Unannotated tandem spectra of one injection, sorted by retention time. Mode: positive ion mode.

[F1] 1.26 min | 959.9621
(97.026, 7)
(250.910, 10)
(291.072, 12)
(307.058, 8)
(415.927, 7)
(450.801, 8)
(481.957, 7)
(529.945, 8)
(616.319, 7)
(625.986, 8)
(635.949, 7)
(711.591, 13)
(735.360, 10)
(749.002, 7)
(791.529, 9)
(807.916, 7)
(808.007, 9)
(808.948, 7)
(820.382, 8)
(825.974, 13)
(826.951, 9)
(866.049, 7)
(866.138, 18)
(873.467, 12)
(922.026, 16)
(923.792, 7)
(957.990, 7)
(959.960, 100)

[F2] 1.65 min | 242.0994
(84.045, 12)
(98.973, 9)
(116.986, 13)
(117.058, 11)
(120.079, 18)
(123.111, 9)
(127.053, 25)
(132.103, 8)
(138.983, 7)
(146.012, 12)
(155.971, 20)
(158.011, 7)
(160.950, 8)
(162.020, 10)
(167.104, 10)
(169.019, 8)
(176.125, 14)
(176.997, 9)
(178.007, 9)
(184.096, 9)
(195.022, 6)
(197.102, 5)
(218.013, 6)
(228.938, 8)
(230.156, 4)
(242.102, 100)

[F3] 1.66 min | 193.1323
(86.098, 100)
(90.947, 6)
(107.959, 8)
(113.967, 9)
(114.092, 12)
(115.946, 5)
(116.088, 9)
(120.071, 8)
(130.099, 6)
(132.954, 5)
(135.044, 16)
(145.063, 5)
(148.993, 7)
(149.948, 6)
(150.966, 9)
(156.958, 5)
(157.016, 6)
(164.976, 5)
(165.020, 7)
(166.990, 7)
(168.148, 8)
(170.028, 7)
(170.921, 6)
(171.986, 10)
(174.812, 10)
(175.119, 33)
(175.863, 4)
(193.133, 62)

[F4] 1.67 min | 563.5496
(87.925, 9)
(136.063, 100)
(157.110, 10)
(219.088, 9)
(228.040, 10)
(231.050, 12)
(287.961, 11)
(301.984, 9)
(314.029, 13)
(348.176, 10)
(362.039, 10)
(368.800, 11)
(393.928, 14)
(395.020, 16)
(395.938, 12)
(403.171, 10)
(427.988, 10)
(428.043, 44)
(454.725, 10)
(506.493, 10)
(508.000, 10)
(515.262, 15)
(553.237, 11)
(556.431, 14)
(561.037, 10)
(561.266, 21)
(561.816, 10)
(563.550, 31)

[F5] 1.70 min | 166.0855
(84.958, 23)
(91.056, 13)
(110.007, 11)
(120.080, 100)
(124.086, 6)
(131.048, 6)
(142.033, 11)
(143.998, 9)
(153.937, 5)
(166.086, 53)

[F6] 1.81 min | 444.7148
(84.081, 25)
(86.098, 31)
(102.054, 21)
(120.081, 29)
(129.101, 44)
(130.105, 12)
(185.161, 19)
(186.092, 14)
(209.092, 12)
(213.054, 10)
(213.123, 100)
(213.157, 34)
(221.107, 15)
(244.128, 32)
(249.097, 13)
(278.061, 13)
(294.153, 10)
(318.126, 14)
(331.175, 10)
(364.185, 16)
(369.172, 12)
(380.138, 14)
(380.174, 12)
(419.034, 11)
(422.243, 15)
(435.713, 31)
(438.894, 10)
(444.714, 62)

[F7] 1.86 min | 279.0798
(85.029, 12)
(86.005, 16)
(87.011, 11)
(120.078, 22)
(121.083, 16)
(130.065, 12)
(132.010, 45)
(133.056, 20)
(134.062, 23)
(135.052, 11)
(146.028, 26)
(146.062, 16)
(148.076, 100)
(149.073, 11)
(157.130, 11)
(166.084, 18)
(173.026, 13)
(174.079, 20)
(175.086, 14)
(189.033, 16)
(190.033, 58)
(192.027, 16)
(192.046, 12)
(194.028, 13)
(223.085, 11)
(233.041, 12)
(255.038, 13)
(279.077, 90)

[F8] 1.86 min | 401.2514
(84.075, 4)
(86.096, 23)
(101.074, 4)
(106.051, 5)
(110.069, 4)
(129.107, 4)
(130.052, 8)
(134.047, 4)
(157.134, 9)
(158.093, 7)
(169.131, 4)
(173.094, 4)
(175.118, 13)
(177.088, 4)
(185.166, 4)
(198.122, 6)
(217.118, 4)
(223.153, 7)
(229.127, 4)
(245.130, 4)
(271.175, 9)
(319.112, 4)
(359.162, 4)
(366.222, 4)
(390.254, 7)
(393.912, 5)
(399.245, 8)
(401.249, 100)

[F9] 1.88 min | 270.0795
(76.021, 8)
(84.080, 9)
(116.068, 10)
(120.083, 15)
(121.010, 31)
(123.046, 7)
(124.072, 8)
(129.103, 27)
(130.108, 8)
(132.013, 22)
(134.060, 16)
(137.045, 20)
(149.005, 77)
(150.008, 13)
(151.069, 8)
(152.026, 10)
(165.083, 17)
(166.085, 14)
(180.116, 11)
(181.034, 54)
(182.039, 10)
(183.042, 11)
(194.127, 14)
(254.166, 15)
(255.934, 8)
(260.119, 9)
(264.983, 9)
(270.079, 100)

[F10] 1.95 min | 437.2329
(86.095, 11)
(87.058, 6)
(110.071, 5)
(115.085, 6)
(127.089, 5)
(129.065, 11)
(129.103, 5)
(130.051, 5)
(136.078, 8)
(155.082, 5)
(166.061, 6)
(167.069, 5)
(188.070, 5)
(207.123, 5)
(212.141, 8)
(235.114, 7)
(242.149, 7)
(249.130, 5)
(251.157, 6)
(340.166, 6)
(357.213, 13)
(358.183, 5)
(373.199, 10)
(373.699, 10)
(374.213, 6)
(401.711, 16)
(402.221, 5)
(437.235, 100)

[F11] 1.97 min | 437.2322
(84.080, 25)
(86.097, 42)
(101.068, 14)
(110.070, 27)
(116.069, 11)
(136.080, 21)
(147.047, 11)
(155.080, 16)
(160.122, 17)
(198.123, 13)
(205.082, 14)
(227.115, 12)
(242.147, 15)
(279.136, 14)
(281.142, 11)
(298.184, 11)
(344.694, 25)
(357.213, 20)
(361.197, 12)
(369.676, 11)
(373.205, 25)
(389.744, 13)
(396.206, 11)
(396.806, 16)
(401.713, 30)
(427.711, 13)
(435.187, 27)
(437.230, 100)

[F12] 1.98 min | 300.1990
(89.043, 6)
(102.093, 6)
(115.038, 6)
(122.063, 6)
(123.122, 10)
(129.102, 7)
(132.012, 29)
(141.102, 5)
(143.096, 28)
(143.120, 13)
(148.063, 5)
(171.113, 19)
(179.049, 5)
(193.140, 21)
(194.081, 6)
(202.113, 10)
(203.112, 5)
(216.125, 13)
(238.092, 6)
(244.980, 6)
(245.148, 18)
(246.125, 7)
(250.155, 15)
(251.122, 5)
(259.133, 5)
(280.168, 6)
(290.009, 6)
(300.200, 100)

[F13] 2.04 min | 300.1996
(84.082, 9)
(85.064, 4)
(86.093, 5)
(102.085, 4)
(104.052, 4)
(135.050, 4)
(136.966, 4)
(140.146, 4)
(176.119, 4)
(193.139, 48)
(196.111, 5)
(202.110, 11)
(212.075, 4)
(217.122, 5)
(233.141, 7)
(242.087, 4)
(243.097, 4)
(245.123, 5)
(250.173, 10)
(257.249, 4)
(258.027, 5)
(271.066, 5)
(279.774, 6)
(281.159, 4)
(288.203, 8)
(293.033, 7)
(298.167, 4)
(300.197, 100)

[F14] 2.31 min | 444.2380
(89.058, 5)
(104.050, 6)
(118.060, 4)
(120.080, 24)
(129.100, 27)
(136.064, 5)
(152.054, 5)
(176.107, 13)
(177.105, 5)
(179.049, 5)
(181.096, 7)
(182.099, 9)
(221.129, 100)
(222.128, 6)
(249.125, 43)
(250.100, 6)
(250.129, 9)
(267.881, 5)
(276.177, 6)
(277.150, 9)
(293.136, 5)
(294.181, 11)
(320.141, 7)
(320.179, 43)
(320.676, 13)
(321.184, 7)
(322.176, 6)
(409.714, 5)

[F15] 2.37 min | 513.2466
(86.092, 34)
(102.056, 85)
(104.052, 23)
(120.082, 79)
(129.102, 79)
(145.062, 20)
(146.063, 56)
(147.066, 25)
(174.060, 35)
(201.091, 28)
(201.127, 23)
(218.115, 31)
(232.119, 23)
(249.129, 28)
(260.137, 19)
(277.118, 19)
(303.100, 63)
(326.683, 31)
(341.183, 18)
(346.208, 47)
(373.064, 20)
(410.706, 19)
(418.206, 27)
(450.168, 28)
(468.720, 24)
(477.248, 100)
(486.398, 18)
(504.246, 27)

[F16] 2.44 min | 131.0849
(85.030, 6)
(86.096, 8)
(90.054, 7)
(91.055, 6)
(113.966, 9)
(116.063, 6)
(127.990, 8)
(131.087, 100)

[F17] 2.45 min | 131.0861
(86.096, 18)
(113.965, 4)
(116.061, 2)
(121.962, 7)
(122.017, 4)
(129.077, 4)
(131.085, 100)

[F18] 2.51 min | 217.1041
(79.023, 7)
(122.103, 7)
(131.000, 7)
(155.973, 6)
(165.046, 5)
(175.019, 6)
(185.046, 9)
(192.971, 7)
(193.004, 6)
(203.978, 8)
(211.006, 5)
(217.108, 100)

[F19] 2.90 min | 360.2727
(83.089, 11)
(85.029, 55)
(103.038, 7)
(109.109, 20)
(110.066, 8)
(127.059, 10)
(129.101, 9)
(144.102, 14)
(145.052, 14)
(154.094, 11)
(155.084, 9)
(156.993, 13)
(160.119, 13)
(163.075, 9)
(183.061, 13)
(209.142, 7)
(237.020, 15)
(249.173, 7)
(256.226, 7)
(267.116, 9)
(267.295, 8)
(277.107, 6)
(314.893, 8)
(338.060, 12)
(338.989, 8)
(344.166, 13)
(358.210, 9)
(360.274, 100)

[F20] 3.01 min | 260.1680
(76.021, 6)
(87.024, 11)
(99.080, 11)
(158.933, 15)
(177.135, 7)
(184.994, 15)
(191.020, 17)
(213.112, 9)
(214.160, 7)
(223.049, 7)
(225.153, 8)
(227.969, 23)
(242.002, 6)
(245.297, 6)
(245.984, 9)
(260.170, 100)

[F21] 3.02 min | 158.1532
(115.965, 7)
(128.062, 9)
(129.069, 5)
(131.081, 8)
(132.992, 3)
(135.954, 6)
(141.068, 5)
(158.156, 100)

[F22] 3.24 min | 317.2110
(81.071, 16)
(109.096, 14)
(121.100, 7)
(131.083, 8)
(133.065, 12)
(135.083, 8)
(138.069, 7)
(141.074, 8)
(145.102, 10)
(157.088, 7)
(177.084, 7)
(189.124, 10)
(208.111, 8)
(209.989, 7)
(214.117, 7)
(215.146, 20)
(245.233, 10)
(259.031, 9)
(264.160, 8)
(269.124, 13)
(281.188, 17)
(297.967, 8)
(298.966, 11)
(299.207, 34)
(301.215, 7)
(304.185, 8)
(315.143, 9)
(317.208, 100)

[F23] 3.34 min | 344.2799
(85.016, 9)
(85.029, 18)
(97.096, 9)
(120.080, 9)
(131.083, 7)
(184.071, 8)
(189.122, 8)
(223.001, 6)
(228.885, 7)
(240.220, 8)
(254.112, 5)
(257.973, 6)
(285.208, 16)
(287.075, 6)
(289.972, 10)
(294.813, 8)
(300.890, 6)
(301.004, 6)
(303.925, 7)
(304.150, 4)
(318.935, 6)
(321.035, 7)
(324.203, 8)
(325.281, 9)
(327.227, 3)
(342.272, 6)
(344.279, 100)

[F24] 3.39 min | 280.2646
(79.055, 8)
(80.050, 9)
(82.949, 5)
(97.060, 6)
(105.018, 8)
(109.098, 9)
(115.086, 7)
(130.094, 7)
(146.957, 7)
(150.131, 6)
(175.039, 5)
(181.037, 7)
(195.097, 5)
(210.928, 9)
(219.046, 6)
(220.103, 5)
(233.151, 6)
(236.108, 6)
(243.172, 5)
(250.253, 15)
(253.893, 7)
(263.253, 6)
(280.265, 100)

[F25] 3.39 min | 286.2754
(139.992, 5)
(157.098, 7)
(169.015, 8)
(202.998, 9)
(204.053, 4)
(249.188, 14)
(250.053, 7)
(255.713, 9)
(256.932, 8)
(260.101, 9)
(266.187, 4)
(267.190, 5)
(268.266, 100)
(269.268, 49)
(270.275, 7)
(274.206, 5)
(274.913, 6)
(286.277, 85)

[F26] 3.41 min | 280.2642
(81.071, 12)
(82.064, 7)
(109.102, 6)
(147.073, 7)
(153.068, 11)
(163.158, 10)
(191.147, 8)
(201.017, 9)
(201.123, 8)
(205.107, 6)
(219.009, 8)
(220.929, 7)
(224.147, 7)
(233.939, 5)
(240.908, 11)
(240.950, 9)
(242.848, 5)
(243.022, 8)
(251.117, 6)
(252.885, 7)
(258.893, 5)
(261.183, 7)
(262.256, 23)
(277.909, 8)
(280.261, 100)

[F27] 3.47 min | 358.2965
(84.958, 4)
(85.030, 40)
(86.030, 6)
(127.117, 12)
(153.090, 3)
(155.088, 6)
(163.153, 8)
(186.944, 6)
(194.110, 7)
(205.982, 8)
(245.155, 3)
(256.105, 4)
(256.220, 6)
(257.144, 5)
(265.053, 5)
(280.054, 5)
(283.210, 6)
(295.169, 10)
(298.957, 5)
(299.221, 9)
(303.963, 6)
(311.975, 5)
(323.249, 3)
(343.248, 4)
(358.295, 100)

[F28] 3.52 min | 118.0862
(93.981, 14)
(118.087, 100)

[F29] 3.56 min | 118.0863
(91.053, 5)
(118.087, 100)

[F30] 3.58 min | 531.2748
(101.071, 2)
(113.069, 3)
(114.066, 3)
(117.074, 5)
(117.099, 2)
(118.085, 8)
(119.086, 100)
(120.090, 16)
(133.067, 7)
(135.078, 6)
(144.027, 2)
(157.100, 3)
(236.152, 2)
(237.162, 2)
(244.909, 2)
(263.127, 12)
(297.000, 2)
(307.123, 3)
(307.272, 2)
(308.098, 3)
(341.173, 2)
(397.201, 4)
(434.655, 2)
(437.181, 2)
(438.206, 2)
(439.323, 2)
(518.303, 2)
(531.278, 26)

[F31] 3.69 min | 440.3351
(85.027, 37)
(109.106, 12)
(144.099, 11)
(175.057, 10)
(175.133, 20)
(191.142, 10)
(220.220, 10)
(221.069, 11)
(253.127, 10)
(277.935, 9)
(278.947, 13)
(279.233, 10)
(323.948, 9)
(339.909, 11)
(341.911, 9)
(345.931, 9)
(357.167, 15)
(364.938, 11)
(365.328, 12)
(372.685, 11)
(380.922, 13)
(395.849, 10)
(398.968, 11)
(414.933, 11)
(418.951, 13)
(438.199, 43)
(438.329, 17)
(440.334, 100)

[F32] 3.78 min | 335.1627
(83.963, 15)
(149.060, 7)
(156.985, 11)
(164.980, 10)
(165.092, 13)
(168.950, 5)
(168.975, 5)
(230.166, 16)
(268.922, 11)
(270.901, 9)
(273.932, 8)
(294.896, 7)
(309.903, 6)
(310.844, 10)
(314.914, 6)
(317.141, 7)
(329.974, 11)
(332.869, 8)
(333.220, 6)
(335.160, 100)

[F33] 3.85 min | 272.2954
(84.960, 5)
(85.056, 10)
(112.918, 11)
(134.978, 6)
(168.982, 6)
(184.072, 7)
(189.946, 5)
(195.129, 5)
(197.047, 7)
(213.981, 8)
(215.994, 7)
(217.199, 8)
(230.961, 7)
(237.151, 6)
(256.259, 6)
(258.009, 4)
(261.028, 8)
(267.964, 11)
(268.904, 7)
(269.269, 5)
(272.295, 100)

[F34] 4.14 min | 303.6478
(86.097, 23)
(88.041, 34)
(93.072, 10)
(104.106, 31)
(106.051, 14)
(130.070, 9)
(136.932, 50)
(139.966, 10)
(154.941, 24)
(162.950, 28)
(180.949, 9)
(184.073, 100)
(185.076, 22)
(190.960, 12)
(198.964, 18)
(225.063, 10)
(228.078, 16)
(228.988, 11)
(231.064, 11)
(240.075, 10)
(243.053, 10)
(246.990, 24)
(249.083, 12)
(252.079, 10)
(252.099, 18)
(259.101, 18)
(265.107, 17)
(294.112, 21)

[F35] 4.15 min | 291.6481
(86.097, 54)
(91.057, 43)
(99.082, 34)
(109.064, 42)
(112.993, 53)
(119.089, 27)
(125.000, 74)
(133.096, 40)
(151.095, 26)
(154.944, 26)
(155.983, 31)
(180.935, 30)
(182.015, 36)
(184.073, 56)
(192.964, 62)
(198.964, 67)
(216.983, 38)
(217.982, 26)
(223.067, 25)
(233.111, 30)
(233.991, 42)
(240.076, 29)
(240.100, 100)
(241.097, 26)
(244.020, 30)
(246.990, 51)
(266.942, 49)
(290.118, 26)

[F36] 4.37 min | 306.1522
(86.105, 23)
(95.081, 25)
(104.107, 80)
(112.993, 33)
(136.936, 22)
(139.145, 19)
(157.018, 21)
(162.898, 29)
(163.003, 25)
(180.956, 22)
(181.028, 22)
(184.076, 100)
(185.041, 22)
(193.916, 27)
(212.238, 26)
(216.979, 34)
(231.046, 27)
(239.241, 25)
(240.052, 24)
(250.767, 39)
(258.016, 22)
(259.027, 20)
(264.121, 20)
(265.127, 24)
(270.017, 42)
(296.150, 33)
(297.173, 44)
(304.162, 31)

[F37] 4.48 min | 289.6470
(105.045, 7)
(111.118, 8)
(112.977, 8)
(131.004, 9)
(137.114, 9)
(146.019, 8)
(165.000, 8)
(170.910, 18)
(181.028, 14)
(184.074, 10)
(185.063, 11)
(188.926, 10)
(193.003, 7)
(203.020, 8)
(206.931, 8)
(219.084, 9)
(231.174, 7)
(237.993, 10)
(240.100, 100)
(241.104, 22)
(247.245, 7)
(262.031, 10)
(267.128, 11)
(272.118, 7)
(277.158, 8)
(280.140, 9)
(286.159, 10)
(288.102, 8)

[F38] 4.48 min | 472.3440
(79.054, 8)
(81.072, 8)
(86.037, 11)
(93.070, 10)
(119.083, 10)
(147.115, 8)
(149.097, 8)
(183.113, 6)
(184.070, 8)
(187.141, 7)
(197.129, 5)
(209.032, 5)
(229.118, 5)
(268.123, 6)
(288.883, 10)
(301.158, 6)
(313.144, 11)
(314.954, 5)
(327.243, 7)
(331.657, 8)
(337.943, 6)
(404.799, 7)
(405.168, 6)
(411.251, 23)
(412.253, 7)
(414.917, 5)
(470.762, 6)
(472.343, 100)

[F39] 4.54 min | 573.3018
(98.985, 6)
(104.107, 12)
(106.048, 10)
(133.026, 6)
(147.106, 6)
(155.009, 10)
(184.030, 11)
(184.074, 40)
(294.730, 7)
(313.159, 6)
(313.274, 100)
(314.277, 13)
(315.199, 6)
(383.317, 6)
(384.259, 7)
(387.298, 8)
(404.300, 8)
(431.914, 7)
(462.065, 6)
(476.319, 6)
(491.198, 7)
(492.375, 7)
(533.205, 6)
(555.289, 36)
(556.297, 8)
(570.275, 14)
(570.354, 43)
(571.360, 25)

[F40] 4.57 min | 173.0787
(120.948, 10)
(122.029, 11)
(131.928, 11)
(141.947, 9)
(151.945, 10)
(156.974, 9)
(173.078, 100)

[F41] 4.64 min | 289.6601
(83.086, 16)
(86.098, 17)
(104.107, 10)
(109.104, 8)
(121.103, 13)
(124.998, 16)
(132.995, 11)
(140.984, 10)
(148.972, 9)
(175.039, 9)
(184.073, 39)
(189.003, 9)
(194.041, 11)
(196.930, 23)
(199.936, 9)
(206.928, 12)
(209.082, 11)
(214.939, 17)
(237.987, 14)
(240.099, 100)
(252.959, 13)
(256.007, 26)
(257.006, 11)
(258.016, 17)
(259.012, 10)
(270.969, 9)
(274.020, 20)
(281.160, 14)

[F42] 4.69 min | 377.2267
(83.085, 7)
(85.103, 5)
(86.002, 7)
(86.990, 6)
(154.102, 7)
(154.123, 5)
(154.945, 5)
(180.143, 6)
(181.050, 5)
(184.073, 66)
(198.147, 10)
(199.027, 4)
(221.133, 5)
(228.157, 7)
(229.949, 8)
(240.993, 5)
(254.174, 5)
(256.106, 5)
(266.090, 7)
(274.115, 5)
(286.012, 10)
(303.158, 4)
(319.149, 7)
(339.291, 7)
(374.332, 4)
(375.233, 7)
(375.299, 5)
(377.230, 100)

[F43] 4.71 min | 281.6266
(95.086, 54)
(109.101, 62)
(118.923, 100)
(125.129, 60)
(138.938, 66)
(151.089, 40)
(156.900, 72)
(168.980, 36)
(172.951, 72)
(175.145, 36)
(184.071, 54)
(210.972, 48)
(215.906, 28)
(227.895, 48)
(228.930, 52)
(228.980, 42)
(237.260, 42)
(238.016, 34)
(241.114, 34)
(259.829, 78)
(260.897, 42)
(264.246, 50)
(267.978, 34)
(268.977, 32)

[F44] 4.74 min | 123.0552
(79.022, 7)
(82.041, 8)
(123.055, 100)

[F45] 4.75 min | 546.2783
(86.097, 15)
(133.974, 11)
(146.982, 10)
(159.037, 11)
(176.988, 12)
(183.016, 11)
(184.075, 81)
(201.156, 11)
(207.999, 13)
(212.915, 11)
(258.117, 12)
(328.331, 12)
(339.293, 54)
(355.045, 11)
(361.277, 11)
(386.982, 11)
(420.834, 10)
(459.250, 36)
(462.766, 11)
(482.494, 11)
(485.270, 50)
(496.322, 12)
(509.142, 10)
(514.036, 11)
(526.492, 18)
(531.413, 11)
(544.342, 100)
(546.273, 81)

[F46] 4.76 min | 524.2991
(86.097, 6)
(88.040, 15)
(95.085, 4)
(97.101, 4)
(104.107, 24)
(106.049, 20)
(109.102, 3)
(125.000, 2)
(155.010, 9)
(163.146, 3)
(173.023, 9)
(184.073, 91)
(185.080, 6)
(258.115, 2)
(260.053, 3)
(265.251, 5)
(306.278, 3)
(339.289, 92)
(340.292, 21)
(341.298, 4)
(352.284, 11)
(353.286, 3)
(419.256, 23)
(504.344, 6)
(506.289, 20)
(507.284, 3)
(522.356, 100)
(524.302, 54)

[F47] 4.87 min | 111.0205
(78.999, 13)
(87.003, 91)
(88.003, 100)
(93.000, 11)
(96.009, 16)
(97.009, 76)
(98.003, 26)
(99.012, 24)
(100.016, 27)
(101.010, 36)
(106.014, 48)
(107.011, 23)
(109.014, 37)
(111.021, 15)

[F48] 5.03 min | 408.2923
(81.074, 25)
(95.083, 7)
(109.097, 8)
(110.075, 10)
(121.102, 15)
(123.119, 17)
(124.061, 9)
(131.998, 11)
(134.025, 8)
(135.117, 13)
(136.042, 100)
(144.065, 8)
(149.127, 22)
(149.187, 9)
(164.153, 15)
(184.071, 9)
(191.178, 16)
(230.883, 9)
(253.130, 8)
(261.113, 11)
(310.857, 12)
(314.206, 11)
(329.194, 8)
(346.133, 12)
(360.795, 10)
(379.902, 8)
(406.252, 8)
(408.289, 43)

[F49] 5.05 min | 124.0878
(102.968, 12)
(113.961, 9)
(116.971, 17)
(124.088, 100)

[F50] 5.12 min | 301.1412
(93.073, 9)
(97.063, 7)
(149.061, 13)
(154.996, 10)
(181.014, 6)
(184.929, 8)
(213.979, 5)
(217.104, 6)
(230.922, 8)
(255.921, 5)
(256.856, 6)
(261.113, 6)
(262.905, 7)
(270.148, 9)
(276.914, 6)
(281.050, 8)
(285.190, 4)
(287.910, 7)
(290.167, 12)
(298.272, 4)
(299.161, 6)
(301.143, 100)

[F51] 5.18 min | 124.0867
(123.055, 100)
(123.093, 4)
(124.055, 9)
(124.087, 42)

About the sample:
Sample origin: Mus musculus
MS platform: Bruker impact HD (Q-TOF)
Preparation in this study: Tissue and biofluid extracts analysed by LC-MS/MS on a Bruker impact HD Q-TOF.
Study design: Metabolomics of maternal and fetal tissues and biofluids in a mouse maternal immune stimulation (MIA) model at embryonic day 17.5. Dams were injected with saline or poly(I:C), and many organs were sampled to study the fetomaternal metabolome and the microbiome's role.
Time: embryonic day 17.5
Data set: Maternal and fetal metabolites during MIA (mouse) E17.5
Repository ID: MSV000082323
